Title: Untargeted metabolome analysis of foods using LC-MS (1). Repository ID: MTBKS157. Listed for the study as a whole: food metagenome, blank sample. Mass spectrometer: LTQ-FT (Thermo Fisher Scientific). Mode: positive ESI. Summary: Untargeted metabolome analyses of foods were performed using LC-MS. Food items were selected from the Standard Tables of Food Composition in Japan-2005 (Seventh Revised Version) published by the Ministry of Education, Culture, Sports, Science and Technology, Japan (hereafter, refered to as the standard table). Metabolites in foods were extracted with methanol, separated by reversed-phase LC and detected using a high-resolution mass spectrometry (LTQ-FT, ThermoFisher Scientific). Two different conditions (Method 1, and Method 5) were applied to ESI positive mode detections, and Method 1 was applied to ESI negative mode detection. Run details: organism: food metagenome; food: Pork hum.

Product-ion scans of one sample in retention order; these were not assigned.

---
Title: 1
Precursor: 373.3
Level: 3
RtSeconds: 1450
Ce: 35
mass_to_charge: [226.1, 356.2, 355.3, 157.1, 276.4]
intensity: [100.0, 55.5, 28.2, 15.9, 9.9]

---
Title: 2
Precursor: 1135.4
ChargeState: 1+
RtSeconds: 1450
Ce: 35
mass_to_charge: [1106.8, 1117.3, 547.4]
intensity: [100.0, 89.2, 87.6]

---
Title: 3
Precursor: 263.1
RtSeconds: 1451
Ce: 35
mass_to_charge: [245.1, 226.9, 169.9]
intensity: [100.0, 22.8, 20.7]

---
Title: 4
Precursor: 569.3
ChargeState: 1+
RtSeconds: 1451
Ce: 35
mass_to_charge: [470.4, 373.2, 551.4, 226.0, 422.3, 533.5, 459.4, 555.3, 394.1, 356.0, 500.8]
intensity: [100.0, 65.1, 20.2, 18.4, 15.1, 8.0, 5.9, 5.3, 4.7, 4.2, 4.0]

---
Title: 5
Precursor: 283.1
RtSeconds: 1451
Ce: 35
mass_to_charge: [265.1, 182.0, 237.2, 221.2]
intensity: [100.0, 95.7, 38.4, 4.5]

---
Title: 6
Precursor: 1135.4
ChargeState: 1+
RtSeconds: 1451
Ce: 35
mass_to_charge: [1038.4, 654.1]
intensity: [100.0, 40.0]

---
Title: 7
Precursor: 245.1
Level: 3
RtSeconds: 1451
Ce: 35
mass_to_charge: [169.9, 226.9, 141.9, 199.0]
intensity: [100.0, 70.4, 12.0, 5.3]

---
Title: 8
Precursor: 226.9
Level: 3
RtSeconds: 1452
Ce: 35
mass_to_charge: [198.9]
intensity: [100.0]

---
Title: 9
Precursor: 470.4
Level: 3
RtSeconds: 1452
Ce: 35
mass_to_charge: [373.2, 226.1, 258.0, 383.4, 323.0, 452.3, 259.1, 341.2, 194.9, 285.5, 314.1, 213.2, 256.5]
intensity: [100.0, 46.4, 42.0, 22.7, 15.4, 13.6, 12.4, 12.4, 11.9, 7.0, 6.7, 4.8, 4.8]

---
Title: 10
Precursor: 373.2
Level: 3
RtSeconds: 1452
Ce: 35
mass_to_charge: [226.1, 356.4, 276.1, 355.7, 258.0]
intensity: [100.0, 80.5, 44.2, 42.0, 13.5]

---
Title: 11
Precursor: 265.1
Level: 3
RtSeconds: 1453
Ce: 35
mass_to_charge: [237.2, 181.9, 222.1, 219.1, 247.0, 221.5, 135.8, 191.2, 223.1, 229.3]
intensity: [100.0, 32.8, 23.7, 22.4, 18.9, 14.5, 8.0, 7.8, 4.6, 4.1]

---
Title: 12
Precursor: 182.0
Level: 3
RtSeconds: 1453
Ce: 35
mass_to_charge: [165.0, 135.9]
intensity: [100.0, 6.8]
